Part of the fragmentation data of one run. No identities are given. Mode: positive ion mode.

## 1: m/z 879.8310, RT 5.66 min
m/e | rel_int
199.1042 | 6
226.1164 | 4
227.1008 | 22
227.1440 | 4
228.1432 | 4
229.1516 | 6
230.1087 | 5
245.1318 | 5
247.1287 | 6
263.0839 | 4
296.2015 | 6
316.1237 | 7
326.1655 | 6
326.2049 | 5
340.1632 | 5
342.1834 | 8
344.1801 | 100
345.1884 | 12
383.2296 | 4
391.2381 | 5
395.2616 | 9
453.2488 | 23
455.2620 | 10
472.2338 | 11
472.2894 | 5
537.3076 | 5
567.3032 | 4
583.3214 | 32
584.3226 | 15
585.3206 | 4
620.3397 | 5
638.3461 | 12
639.3471 | 5
679.3684 | 17
680.3803 | 5
682.3732 | 7

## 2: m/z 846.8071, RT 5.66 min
m/e | rel_int
98.0618 | 5
120.0822 | 6
129.0992 | 8
136.0722 | 8
197.1322 | 5
227.1029 | 7
227.1402 | 6
229.0516 | 6
229.1527 | 22
230.1143 | 7
231.1060 | 7
245.1130 | 100
246.1160 | 6
274.1332 | 14
275.1411 | 6
316.1269 | 7
340.1567 | 9
341.1680 | 5
344.1793 | 8
411.1871 | 7
412.1982 | 8
453.2383 | 6
455.2639 | 9
532.2854 | 10
537.3033 | 6
566.3054 | 8
574.2544 | 6
583.3225 | 10
584.3282 | 9
594.3381 | 6
638.3570 | 8
679.3711 | 13
680.3849 | 7
827.4273 | 7
843.4194 | 58
844.4261 | 29

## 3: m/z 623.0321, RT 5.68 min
m/e | rel_int
204.9728 | 4
289.9427 | 4
331.9529 | 9
333.9485 | 4
351.9624 | 7
353.9562 | 4
393.9699 | 20
395.9665 | 4
413.9775 | 13
415.9724 | 13
455.9867 | 19
457.9807 | 6
475.9921 | 20
477.9885 | 40
478.9879 | 5
540.0056 | 97
541.0069 | 11
558.0170 | 34
559.0186 | 4
623.0315 | 100

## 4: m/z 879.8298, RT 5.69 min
m/e | rel_int
169.0985 | 8
199.1052 | 13
215.1394 | 12
227.1035 | 41
229.1164 | 8
229.1513 | 19
230.1178 | 15
244.1262 | 21
245.1101 | 18
296.2061 | 9
297.2037 | 9
314.1867 | 8
340.1532 | 8
342.1825 | 8
344.1805 | 100
345.1866 | 22
365.2143 | 12
411.2085 | 9
425.2544 | 8
440.2492 | 9
454.2624 | 8
455.2612 | 9
457.1608 | 9
472.2397 | 11
472.2899 | 9
508.2460 | 8
538.3023 | 9
566.2935 | 10
583.3215 | 55
584.3398 | 15
594.3250 | 11
622.0172 | 9
638.3501 | 33
654.3615 | 9
679.3781 | 34
680.3833 | 10

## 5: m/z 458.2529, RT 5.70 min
m/e | rel_int
120.0844 | 5
136.0748 | 10
142.9471 | 5
155.0814 | 14
162.0915 | 63
163.0990 | 8
164.1003 | 6
166.0803 | 5
173.0927 | 5
183.1494 | 13
190.1221 | 10
197.1338 | 5
211.1424 | 8
211.1782 | 6
217.1330 | 49
229.1543 | 100
230.1575 | 12
231.0995 | 5
239.1760 | 5
245.1275 | 40
246.1282 | 8
247.1353 | 5
250.0939 | 5
252.1308 | 5
261.1589 | 89
263.1763 | 5
286.1748 | 25
289.1522 | 73
290.1586 | 19
302.1549 | 9
330.1406 | 6
371.2123 | 9
383.2305 | 5
386.2085 | 11
399.2056 | 29
400.2093 | 5

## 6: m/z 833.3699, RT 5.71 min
m/e | rel_int
115.0852 | 3
126.0552 | 3
136.0749 | 14
140.0693 | 3
157.0982 | 3
163.0686 | 4
167.0846 | 3
185.0924 | 8
197.1290 | 3
205.1038 | 3
215.1375 | 7
225.1237 | 10
226.1167 | 3
227.1106 | 3
228.1313 | 3
231.0976 | 3
242.1169 | 7
245.1139 | 3
260.1236 | 100
261.1236 | 11
263.1404 | 5
272.1690 | 3
340.1496 | 34
341.1595 | 5
360.1904 | 14
361.1867 | 6
365.1753 | 3
366.1792 | 3
383.1912 | 20
411.1874 | 50
412.1959 | 10
413.1918 | 4
423.1871 | 6
546.2514 | 5
547.2485 | 3
574.2523 | 12

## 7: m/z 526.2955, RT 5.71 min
m/e | rel_int
98.0956 | 12
120.0810 | 25
148.0631 | 10
152.0707 | 7
166.0486 | 8
187.0695 | 7
187.1220 | 7
195.1113 | 12
197.1638 | 38
198.1693 | 7
199.1123 | 9
209.0895 | 8
211.1454 | 8
217.1378 | 14
219.1302 | 8
225.1595 | 26
228.0754 | 9
229.1513 | 11
231.0630 | 8
234.0943 | 10
241.1594 | 8
245.1135 | 100
246.1133 | 7
278.1534 | 9
284.1314 | 10
306.1508 | 9
312.1578 | 9
314.1892 | 9
342.1835 | 37
343.1813 | 8
355.1596 | 8
427.2685 | 23
428.2709 | 8
453.2116 | 7
455.2573 | 22
472.2836 | 10

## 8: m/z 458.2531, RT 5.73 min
m/e | rel_int
98.0975 | 18
112.0489 | 5
120.0806 | 12
134.0603 | 6
155.0814 | 32
162.0913 | 52
163.0939 | 8
183.1075 | 7
183.1490 | 5
198.1269 | 7
206.1011 | 6
211.1829 | 5
217.1328 | 50
229.1541 | 72
230.1594 | 12
245.0804 | 5
245.1286 | 41
245.1629 | 8
246.1386 | 11
259.1348 | 6
261.1596 | 100
262.1647 | 11
273.1614 | 5
286.1735 | 9
289.1563 | 52
313.1837 | 5
328.1346 | 5
347.1596 | 5
351.0893 | 5
358.2559 | 8
371.2018 | 6
383.0250 | 5
383.2243 | 11
386.2121 | 8
387.2214 | 5
399.2011 | 15

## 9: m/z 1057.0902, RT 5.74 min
m/e | rel_int
230.1127 | 5
244.1239 | 5
245.1129 | 100
246.1158 | 10
254.1469 | 8
295.0994 | 4
341.1741 | 5
342.1954 | 4
344.1705 | 7
355.1605 | 7
356.1520 | 5
358.2069 | 4
360.1942 | 20
373.1707 | 10
423.2358 | 4
440.2490 | 6
455.2744 | 4
486.2671 | 5
583.3278 | 27
584.3223 | 16
622.0477 | 4
665.8696 | 4
682.3859 | 4
683.3901 | 4
702.3860 | 4
811.4031 | 4
827.4343 | 41
828.4272 | 24
829.4321 | 7
891.4775 | 4
892.4895 | 6
892.5358 | 4
926.4980 | 5
1032.6194 | 10
1033.6095 | 6
1053.5020 | 4

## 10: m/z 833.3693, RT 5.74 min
m/e | rel_int
136.0744 | 18
183.1489 | 8
184.1073 | 5
185.0926 | 13
186.0816 | 6
212.1394 | 7
215.1354 | 6
217.1472 | 5
225.1219 | 17
226.1199 | 9
226.1559 | 8
227.1029 | 8
229.1560 | 19
239.0967 | 6
244.1344 | 5
245.1206 | 8
260.1241 | 100
263.1378 | 5
281.1253 | 5
299.0616 | 6
326.1980 | 5
340.1511 | 32
341.1566 | 13
360.1920 | 22
361.1917 | 6
383.1949 | 17
384.1925 | 4
411.1874 | 36
412.1950 | 7
423.1895 | 7
424.1766 | 5
433.1695 | 6
441.2472 | 6
492.1822 | 5
539.2814 | 6
830.4134 | 5

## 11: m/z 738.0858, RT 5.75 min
m/e | rel_int
116.0690 | 5
120.0809 | 6
141.0684 | 6
147.0767 | 7
199.1084 | 27
200.1419 | 8
212.1065 | 10
215.1377 | 10
226.1566 | 37
227.1024 | 42
228.1111 | 6
229.1223 | 9
229.1582 | 10
230.1139 | 11
244.1332 | 10
245.1089 | 13
247.1307 | 10
254.1494 | 29
255.1491 | 6
308.1948 | 11
326.1719 | 10
327.1987 | 5
342.1798 | 15
344.1810 | 100
345.1848 | 20
351.1968 | 5
391.2425 | 6
454.2248 | 8
455.2679 | 15
472.2925 | 18
555.3333 | 9
583.3264 | 42
584.3244 | 22
585.3315 | 8
622.0239 | 6
638.3525 | 13

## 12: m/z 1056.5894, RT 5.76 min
m/e | rel_int
159.0913 | 3
229.1553 | 3
230.1570 | 3
245.1129 | 100
246.1154 | 11
308.1979 | 2
342.1795 | 5
355.0708 | 3
355.1601 | 6
356.1418 | 3
373.1734 | 10
374.1740 | 3
409.2387 | 3
455.2653 | 8
456.2651 | 2
473.2986 | 4
486.2501 | 3
486.2849 | 3
568.2960 | 2
583.3237 | 19
584.3216 | 9
585.3207 | 3
638.3523 | 4
662.3952 | 2
682.3977 | 8
811.4198 | 3
827.4289 | 27
828.4291 | 13
829.4512 | 3
891.4778 | 7
892.5121 | 3
926.5016 | 3
927.5118 | 3
1032.6018 | 5
1034.6171 | 3
1052.5582 | 2

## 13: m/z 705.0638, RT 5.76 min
m/e | rel_int
167.0835 | 4
185.0962 | 5
197.1257 | 5
209.0961 | 4
211.1446 | 4
212.1005 | 5
217.1348 | 4
226.1555 | 28
229.1603 | 4
230.1139 | 15
244.1288 | 15
245.1126 | 100
246.1142 | 15
247.1118 | 5
254.1471 | 13
296.1971 | 4
314.1836 | 4
342.1844 | 7
343.1863 | 5
351.2036 | 4
363.1808 | 4
409.2425 | 6
455.2674 | 10
469.2151 | 4
472.2938 | 5
486.2820 | 5
519.3094 | 4
537.3064 | 7
583.3246 | 26
584.3212 | 10
622.0188 | 4
638.3471 | 11
640.3533 | 4
644.0241 | 5
702.3802 | 17
703.3817 | 21

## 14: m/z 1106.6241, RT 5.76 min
m/e | rel_int
120.0793 | 3
169.1264 | 3
227.1028 | 15
245.1196 | 10
247.1304 | 3
326.1797 | 5
344.1826 | 100
345.1838 | 20
346.1812 | 6
441.2456 | 3
453.2272 | 3
454.2176 | 4
455.2677 | 5
463.2175 | 3
472.2418 | 15
555.3308 | 5
583.3244 | 26
584.3275 | 9
585.3296 | 6
600.2725 | 4
661.2886 | 3
682.3886 | 5
713.3618 | 4
714.3623 | 4
790.4378 | 4
791.4596 | 4
827.4267 | 4
891.5072 | 6
892.4926 | 7
926.4968 | 37
927.4991 | 20
928.5172 | 7
1025.5702 | 6
1032.6169 | 5
1102.5121 | 4
1104.5657 | 4

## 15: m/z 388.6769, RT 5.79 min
m/e | rel_int
106.0524 | 3
114.0548 | 2
119.0491 | 4
136.0754 | 67
137.0796 | 5
141.0661 | 4
149.0284 | 2
159.0768 | 9
160.0771 | 2
185.0917 | 16
186.0943 | 3
186.1144 | 3
187.0766 | 3
188.0726 | 2
197.1289 | 88
198.1321 | 10
199.1400 | 3
202.0892 | 2
203.1024 | 100
204.1041 | 8
207.1099 | 5
225.1238 | 44
226.1284 | 10
227.1352 | 3
229.0937 | 6
229.1181 | 10
230.1137 | 3
244.1275 | 3
257.1137 | 5
287.1013 | 2
312.1527 | 8
322.1404 | 2
340.1494 | 62
341.1530 | 8
366.1631 | 4
383.2010 | 4

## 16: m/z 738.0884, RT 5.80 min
m/e | rel_int
169.1310 | 9
199.1105 | 13
200.1397 | 11
209.1285 | 9
212.1035 | 10
212.1418 | 9
215.1397 | 14
226.1541 | 71
227.1014 | 58
229.1166 | 15
229.1556 | 17
230.1094 | 18
244.1277 | 15
245.1220 | 15
254.1491 | 37
255.1557 | 10
296.1951 | 12
314.1887 | 11
326.1728 | 12
342.1787 | 20
344.1793 | 100
345.1878 | 12
356.1976 | 9
395.2744 | 9
453.2114 | 9
454.2349 | 11
455.2664 | 20
456.2664 | 9
472.2299 | 10
472.2946 | 10
534.2271 | 10
554.3278 | 14
583.3203 | 63
584.3401 | 20
622.0399 | 12
638.3544 | 20

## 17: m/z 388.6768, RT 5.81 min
m/e | rel_int
106.0516 | 2
116.0345 | 1
116.0685 | 1
119.0489 | 6
129.0657 | 2
136.0748 | 63
137.0778 | 3
141.0677 | 2
159.0766 | 9
169.0600 | 1
185.0914 | 11
187.0716 | 5
197.1277 | 100
198.1307 | 12
203.1022 | 98
204.1045 | 9
205.1072 | 2
215.0647 | 1
225.1239 | 47
226.1258 | 5
229.1159 | 6
233.1277 | 1
257.1086 | 3
261.1215 | 2
268.1654 | 2
279.0959 | 1
294.1448 | 2
300.1567 | 2
312.1558 | 6
340.1491 | 55
341.1539 | 10
348.1512 | 2
360.1472 | 1
365.1812 | 2
366.1665 | 5
383.1913 | 4

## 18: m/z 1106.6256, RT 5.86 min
m/e | rel_int
187.1443 | 2
203.1001 | 2
227.1028 | 10
245.1104 | 3
247.1273 | 4
254.1512 | 3
308.2019 | 3
326.1721 | 5
342.1755 | 2
344.1822 | 100
345.1840 | 15
411.1878 | 2
454.2310 | 2
455.2680 | 3
472.2337 | 8
555.3242 | 2
583.3253 | 19
584.3298 | 12
585.3237 | 4
638.3452 | 3
772.4291 | 2
776.3350 | 3
798.3395 | 5
799.3293 | 2
814.2903 | 3
891.4846 | 7
892.4907 | 5
893.4986 | 3
926.4991 | 28
927.4989 | 18
928.5087 | 7
933.5392 | 2
1025.5865 | 2
1026.5765 | 3
1032.6147 | 3
1106.6298 | 3

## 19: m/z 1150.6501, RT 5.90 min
m/e | rel_int
136.0789 | 11
171.1173 | 7
190.0834 | 6
197.1339 | 6
225.1613 | 27
227.1094 | 7
229.1575 | 16
247.1225 | 8
274.0992 | 6
286.1796 | 8
322.2151 | 13
323.1690 | 6
342.1839 | 17
343.1798 | 9
344.1856 | 31
357.1710 | 9
451.1779 | 6
454.2207 | 11
455.2022 | 12
455.2678 | 44
456.2695 | 7
472.2333 | 20
555.3254 | 13
580.2742 | 7
583.3246 | 100
584.3317 | 50
585.3403 | 16
679.4161 | 13
680.4326 | 6
807.4762 | 39
808.4805 | 29
809.4152 | 7
926.4960 | 64
927.4987 | 52
928.5067 | 12
1150.6371 | 31

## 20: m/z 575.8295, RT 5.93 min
m/e | rel_int
120.0808 | 17
155.0814 | 8
183.0764 | 11
186.1233 | 10
197.0918 | 42
197.1633 | 22
198.0966 | 20
199.1063 | 19
209.0891 | 9
217.1315 | 37
218.0838 | 9
218.1349 | 8
219.1205 | 10
225.1588 | 20
227.1018 | 34
229.1149 | 25
229.1541 | 100
230.1123 | 18
230.1578 | 49
245.1283 | 8
246.1254 | 10
253.1169 | 9
310.1469 | 9
312.1565 | 9
326.1707 | 8
330.1390 | 8
342.1811 | 15
344.1825 | 54
345.1494 | 9
346.1815 | 7
394.1602 | 8
455.2622 | 35
456.2744 | 12
472.2956 | 15
566.3124 | 8
574.3131 | 9

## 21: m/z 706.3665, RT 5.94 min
m/e | rel_int
116.0715 | 3
133.0582 | 3
155.0839 | 3
183.1459 | 8
184.1539 | 3
212.1046 | 3
213.0861 | 8
214.0832 | 3
217.1335 | 5
229.1511 | 7
230.1138 | 100
231.1203 | 5
244.1355 | 5
245.1207 | 10
246.1170 | 4
252.1337 | 6
263.1389 | 3
266.1523 | 4
312.1606 | 11
337.2231 | 17
338.2310 | 5
365.2176 | 21
366.2159 | 5
383.2300 | 30
384.2333 | 4
399.2010 | 4
411.2227 | 30
412.2230 | 6
455.2690 | 4
574.2861 | 13
575.2956 | 4
581.3412 | 5
594.3210 | 12
595.3295 | 6
609.3377 | 11
610.3373 | 8

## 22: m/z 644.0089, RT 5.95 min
m/e | rel_int
110.0674 | 21
120.0782 | 16
130.0503 | 13
171.0798 | 13
183.1453 | 14
187.1091 | 12
195.9628 | 12
206.0903 | 15
215.1414 | 15
221.0839 | 14
227.1096 | 20
227.1412 | 16
229.1526 | 34
234.0967 | 15
245.1328 | 26
249.1359 | 22
252.0919 | 17
256.0752 | 13
259.1601 | 12
263.1391 | 13
268.1342 | 13
331.1734 | 12
348.1548 | 19
349.1420 | 14
368.2449 | 13
376.1839 | 15
389.1835 | 30
391.0542 | 14
417.1845 | 26
421.1509 | 17
435.1796 | 17
462.2326 | 35
532.2400 | 100
533.2360 | 19
602.0123 | 15
642.2910 | 13

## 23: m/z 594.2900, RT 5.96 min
m/e | rel_int
102.0536 | 4
110.0722 | 5
136.0791 | 7
147.0793 | 4
183.1520 | 7
188.0712 | 4
200.0839 | 5
215.1356 | 5
216.9872 | 3
218.1505 | 3
224.0816 | 4
229.0881 | 3
229.1561 | 5
237.0849 | 6
244.1320 | 4
245.1125 | 3
245.1295 | 5
247.1328 | 3
253.1315 | 3
262.0710 | 4
282.1547 | 4
288.1172 | 4
295.1691 | 4
310.1261 | 5
324.1194 | 3
338.1490 | 15
339.1446 | 4
384.1486 | 6
395.1834 | 4
432.1761 | 5
469.1758 | 3
480.2284 | 6
481.2069 | 50
482.2090 | 26
549.2839 | 4
594.2908 | 100

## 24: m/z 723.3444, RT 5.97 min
m/e | rel_int
146.0796 | 7
167.0807 | 10
174.0537 | 5
183.1449 | 7
185.1120 | 4
212.1015 | 26
213.1056 | 9
229.1552 | 100
230.1140 | 9
230.1573 | 16
231.1594 | 8
244.1285 | 4
245.1124 | 17
261.1269 | 4
289.1005 | 19
300.1536 | 6
332.1530 | 5
343.1981 | 6
360.1389 | 19
419.1916 | 5
440.2506 | 27
441.2573 | 7
500.2114 | 4
516.2019 | 7
534.2156 | 23
535.2193 | 9
544.2172 | 4
619.2963 | 6
647.3104 | 8
648.3122 | 6
663.3011 | 5
673.2851 | 4
717.8604 | 4
719.3515 | 6
720.3508 | 7
723.3461 | 7

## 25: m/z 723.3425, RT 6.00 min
m/e | rel_int
146.0774 | 4
183.1497 | 4
184.1062 | 3
212.1026 | 16
213.1026 | 4
215.1373 | 4
229.1540 | 100
230.1142 | 5
230.1569 | 9
244.1309 | 6
245.1142 | 5
261.1049 | 4
289.1022 | 18
290.1036 | 3
309.1458 | 3
314.1378 | 4
330.2062 | 3
343.2007 | 6
360.1373 | 20
440.2509 | 26
441.2469 | 7
470.2031 | 3
516.2126 | 6
526.2194 | 3
534.2203 | 19
535.2189 | 6
544.2281 | 4
605.2463 | 4
606.2640 | 3
622.0355 | 3
647.3158 | 5
648.3033 | 3
673.2843 | 3
718.3452 | 3
719.3557 | 3
720.3579 | 3

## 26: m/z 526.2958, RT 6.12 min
m/e | rel_int
98.0958 | 5
118.0860 | 3
120.0806 | 11
166.0866 | 4
181.0991 | 4
195.1145 | 4
197.1634 | 28
198.1660 | 4
209.0910 | 3
210.1134 | 3
217.1317 | 5
225.1588 | 18
227.1064 | 4
229.1171 | 3
229.1566 | 8
241.1202 | 3
242.1593 | 3
245.1128 | 100
246.1205 | 10
265.1158 | 3
282.1413 | 3
306.1511 | 3
314.1862 | 10
322.2164 | 4
342.1821 | 39
343.1831 | 6
355.1614 | 4
356.1577 | 3
358.2132 | 4
381.1245 | 3
427.2714 | 9
455.2661 | 24
456.2681 | 10
472.2932 | 7
474.3004 | 4
486.2664 | 3

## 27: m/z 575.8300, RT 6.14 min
m/e | rel_int
98.0978 | 8
167.1207 | 6
169.1689 | 6
195.1112 | 8
197.1627 | 43
198.1675 | 12
199.1055 | 35
200.1107 | 7
208.1081 | 7
209.0898 | 8
217.1321 | 11
222.1244 | 8
225.1572 | 30
226.1628 | 6
227.1027 | 63
228.1022 | 10
229.1184 | 22
229.1575 | 8
245.1281 | 20
247.1259 | 12
314.1873 | 8
322.2145 | 7
326.1714 | 12
342.1793 | 39
343.1883 | 13
344.1817 | 100
345.1840 | 11
358.2162 | 5
427.2677 | 20
455.2640 | 34
456.2697 | 18
457.2723 | 7
472.2906 | 15
473.2958 | 5
486.2787 | 7
555.3290 | 11

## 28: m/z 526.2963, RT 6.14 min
m/e | rel_int
98.0946 | 4
120.0815 | 7
148.0596 | 5
159.0907 | 3
181.0965 | 3
195.1137 | 4
197.1642 | 19
198.1697 | 8
209.0947 | 3
211.1822 | 3
217.1346 | 5
225.1602 | 23
226.1210 | 2
227.1033 | 4
233.1765 | 3
244.1292 | 4
245.1138 | 100
246.1154 | 12
314.1872 | 5
322.2102 | 4
342.1800 | 36
343.1825 | 5
355.1609 | 5
358.2096 | 4
359.2087 | 3
410.1693 | 3
427.2735 | 12
428.2734 | 3
455.2599 | 20
456.2736 | 5
457.2675 | 3
472.2869 | 7
473.2998 | 4
486.2758 | 9
523.2552 | 4
524.2435 | 4

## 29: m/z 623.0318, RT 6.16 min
m/e | rel_int
125.9906 | 4
269.9385 | 5
274.9315 | 3
287.9467 | 5
289.9445 | 6
290.9285 | 4
291.9397 | 4
311.9462 | 3
329.9597 | 3
331.9529 | 11
333.9507 | 4
351.9592 | 9
352.9453 | 4
353.9551 | 5
373.9649 | 4
391.9767 | 3
393.9696 | 22
395.9655 | 4
413.9764 | 16
415.9728 | 15
455.9879 | 20
457.9838 | 6
475.9924 | 23
477.9890 | 37
478.9884 | 5
540.0060 | 100
541.0093 | 11
558.0165 | 32
623.0317 | 90

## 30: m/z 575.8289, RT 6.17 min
m/e | rel_int
98.0966 | 22
102.0558 | 14
118.0843 | 23
120.0816 | 18
183.1110 | 12
183.1512 | 12
195.1146 | 19
197.1634 | 100
198.1699 | 21
199.1081 | 89
208.1015 | 12
209.0912 | 15
211.1469 | 13
217.1309 | 24
222.1227 | 16
223.1286 | 14
225.1588 | 37
227.1029 | 86
229.1148 | 34
229.1542 | 16
245.1275 | 33
246.1361 | 13
306.1435 | 11
326.1717 | 25
326.2098 | 24
342.1788 | 87
343.1863 | 13
344.1826 | 93
427.2695 | 22
454.2283 | 10
455.2630 | 63
456.2731 | 16
472.2857 | 25
486.2715 | 15
487.2695 | 12
555.3294 | 12

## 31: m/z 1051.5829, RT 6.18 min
m/e | rel_int
183.1514 | 8
209.0926 | 11
225.1612 | 37
226.1593 | 7
229.1557 | 10
231.1019 | 7
243.1389 | 8
244.1306 | 7
245.1117 | 36
246.1223 | 7
306.1467 | 8
308.1175 | 7
322.2088 | 8
342.1781 | 19
343.1797 | 7
373.1625 | 10
427.2779 | 9
440.2462 | 8
455.2666 | 35
456.2703 | 9
472.2883 | 9
486.2569 | 9
523.2502 | 9
534.2361 | 7
555.3339 | 11
566.3297 | 8
583.3253 | 100
584.3310 | 33
679.4186 | 10
807.4706 | 27
808.4792 | 10
827.4290 | 100
828.4362 | 44
829.4202 | 8
1032.6097 | 8
1051.5767 | 21

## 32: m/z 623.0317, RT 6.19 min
m/e | rel_int
269.9384 | 4
287.9494 | 5
289.9418 | 6
290.9281 | 4
291.9385 | 5
331.9532 | 10
333.9480 | 4
351.9594 | 8
353.9551 | 5
373.9622 | 4
393.9700 | 21
395.9632 | 4
413.9775 | 15
415.9716 | 16
455.9859 | 21
457.9836 | 6
475.9925 | 21
477.9893 | 40
478.9905 | 5
540.0051 | 100
541.0083 | 12
558.0168 | 32
559.0165 | 5
623.0314 | 100

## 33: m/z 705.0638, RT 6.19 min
m/e | rel_int
136.0731 | 5
169.1348 | 6
195.1126 | 6
197.1273 | 8
226.1556 | 50
227.1626 | 5
229.1544 | 11
230.1114 | 6
233.2252 | 5
244.1243 | 5
245.1142 | 100
246.1229 | 8
254.1514 | 26
263.1349 | 5
271.1295 | 6
308.1940 | 5
313.2057 | 4
332.1429 | 5
342.1818 | 24
355.1572 | 7
373.1693 | 5
409.2425 | 8
427.2649 | 7
455.2623 | 25
456.2647 | 8
472.2845 | 11
537.3026 | 5
538.3110 | 5
555.3323 | 7
583.3215 | 29
584.3246 | 14
585.3209 | 6
620.3386 | 6
638.3544 | 9
644.0068 | 12
657.2997 | 5

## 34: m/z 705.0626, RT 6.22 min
m/e | rel_int
169.1314 | 10
197.1281 | 9
209.0935 | 6
215.1365 | 5
226.1537 | 22
229.1522 | 11
230.1131 | 10
231.0992 | 5
235.0909 | 5
244.1311 | 16
245.1143 | 100
246.1138 | 22
254.1490 | 19
261.1547 | 5
286.1794 | 7
296.2002 | 7
308.1949 | 4
314.1860 | 9
331.1581 | 8
340.1489 | 8
342.1806 | 13
343.1787 | 5
355.1575 | 6
359.2112 | 5
391.2357 | 5
392.2300 | 5
409.2440 | 6
455.2649 | 13
463.2173 | 5
555.3222 | 5
583.3188 | 22
584.3284 | 9
594.3275 | 5
638.3615 | 9
639.3559 | 4
644.0106 | 11

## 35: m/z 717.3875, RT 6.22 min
m/e | rel_int
169.1370 | 8
187.1054 | 7
197.1306 | 5
209.0982 | 6
217.1111 | 4
229.1543 | 12
230.1132 | 9
244.1269 | 5
245.1126 | 100
246.1162 | 13
287.1657 | 4
296.1965 | 4
310.1410 | 8
311.1386 | 6
332.1429 | 8
342.1825 | 12
357.1688 | 4
381.2096 | 16
382.2186 | 4
383.2247 | 7
409.2069 | 40
410.2033 | 5
455.2729 | 14
456.2680 | 8
472.2891 | 6
480.2802 | 12
481.2850 | 6
486.2719 | 5
508.2753 | 43
509.2817 | 12
555.3332 | 4
583.3222 | 33
584.3270 | 14
607.3429 | 9
608.3484 | 7
682.3952 | 4

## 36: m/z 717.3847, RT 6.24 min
m/e | rel_int
148.0601 | 5
169.1337 | 13
195.1113 | 5
197.1257 | 6
229.1135 | 4
229.1544 | 11
230.1135 | 5
244.1265 | 7
245.1128 | 100
246.1130 | 12
254.1541 | 6
268.1986 | 6
296.1928 | 4
310.1423 | 15
332.1440 | 7
342.1818 | 9
368.1517 | 4
381.2136 | 16
382.2205 | 6
409.2067 | 56
410.2059 | 8
427.2710 | 5
455.2629 | 11
456.2710 | 4
472.2898 | 6
480.2870 | 12
486.2665 | 5
508.2741 | 39
509.2850 | 11
555.3209 | 8
583.3223 | 37
584.3264 | 23
607.3325 | 9
608.3438 | 5
638.3584 | 4
682.4022 | 5

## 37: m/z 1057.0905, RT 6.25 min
m/e | rel_int
238.0850 | 4
242.1436 | 5
245.1126 | 100
246.1126 | 17
254.1486 | 4
275.1240 | 4
333.1588 | 4
346.0528 | 4
355.1648 | 7
360.1967 | 6
373.1728 | 12
374.1659 | 6
409.2343 | 4
455.2671 | 5
472.2875 | 6
473.2830 | 5
477.2359 | 4
556.3239 | 5
583.3206 | 45
584.3212 | 14
585.3185 | 4
622.3771 | 4
638.3651 | 5
682.4026 | 4
686.3438 | 3
710.3140 | 3
808.4747 | 5
810.3964 | 4
827.4305 | 41
828.4322 | 14
829.4307 | 10
891.4949 | 7
893.4880 | 5
927.5049 | 4
933.5463 | 5
1039.6587 | 4

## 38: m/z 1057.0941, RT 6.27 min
m/e | rel_int
120.0841 | 4
204.0893 | 4
226.1528 | 4
229.1560 | 8
230.1100 | 4
244.1308 | 4
245.1137 | 100
246.1188 | 7
308.1975 | 4
342.1862 | 4
343.1848 | 9
355.0713 | 4
356.1480 | 4
373.1681 | 12
409.2350 | 5
428.1785 | 4
432.1825 | 4
455.2591 | 5
469.2301 | 4
472.2803 | 5
485.1991 | 4
516.2143 | 5
537.3021 | 5
583.3272 | 30
584.3293 | 13
585.3177 | 4
638.3542 | 9
812.2960 | 4
827.4338 | 37
828.4331 | 15
829.4445 | 6
834.4725 | 4
892.4957 | 5
926.4852 | 6
1032.5936 | 6
1033.6041 | 5

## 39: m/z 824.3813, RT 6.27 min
m/e | rel_int
120.0793 | 7
185.0925 | 9
201.1199 | 7
211.1438 | 8
212.1028 | 26
213.0827 | 14
215.1378 | 20
217.0847 | 11
229.1537 | 100
230.1105 | 9
230.1584 | 23
244.1226 | 11
245.1158 | 14
284.1243 | 10
326.1658 | 9
344.1876 | 12
360.1931 | 11
376.1570 | 7
385.2377 | 10
386.2412 | 7
440.2510 | 66
441.2458 | 12
445.1686 | 7
452.1825 | 7
463.1853 | 7
473.1601 | 17
487.1838 | 19
491.1815 | 53
492.1735 | 17
530.2195 | 12
534.2273 | 31
535.2220 | 7
558.2200 | 7
562.2208 | 22
563.2103 | 13
647.3099 | 9

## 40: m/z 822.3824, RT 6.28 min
m/e | rel_int
183.1500 | 7
211.1420 | 8
212.1031 | 31
213.0859 | 23
215.1431 | 13
217.0781 | 11
229.1544 | 100
230.1121 | 8
230.1589 | 19
244.1270 | 8
245.1158 | 12
263.1367 | 14
275.0995 | 8
284.1250 | 9
326.1711 | 8
343.1941 | 8
344.1826 | 10
424.2220 | 8
437.1948 | 7
440.2481 | 57
441.2523 | 20
445.1654 | 8
470.2178 | 7
473.1662 | 15
487.1851 | 13
491.1772 | 39
492.1809 | 19
516.2079 | 8
534.2204 | 23
535.2103 | 7
544.2072 | 9
550.2935 | 8
558.2239 | 8
562.2088 | 36
619.2990 | 10
647.3030 | 20

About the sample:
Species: Cutibacterium acnes and Staphylococcus aureus
MS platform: maXis
Strain: KPA171202 and JE2
Material: culture supernatant
Treatment: coculture
Time: day 6
Medium: BHI broth, anaerobic
Extract: methanol-water (4:1)
Data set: C.acnes and S.aureus BHI coculture
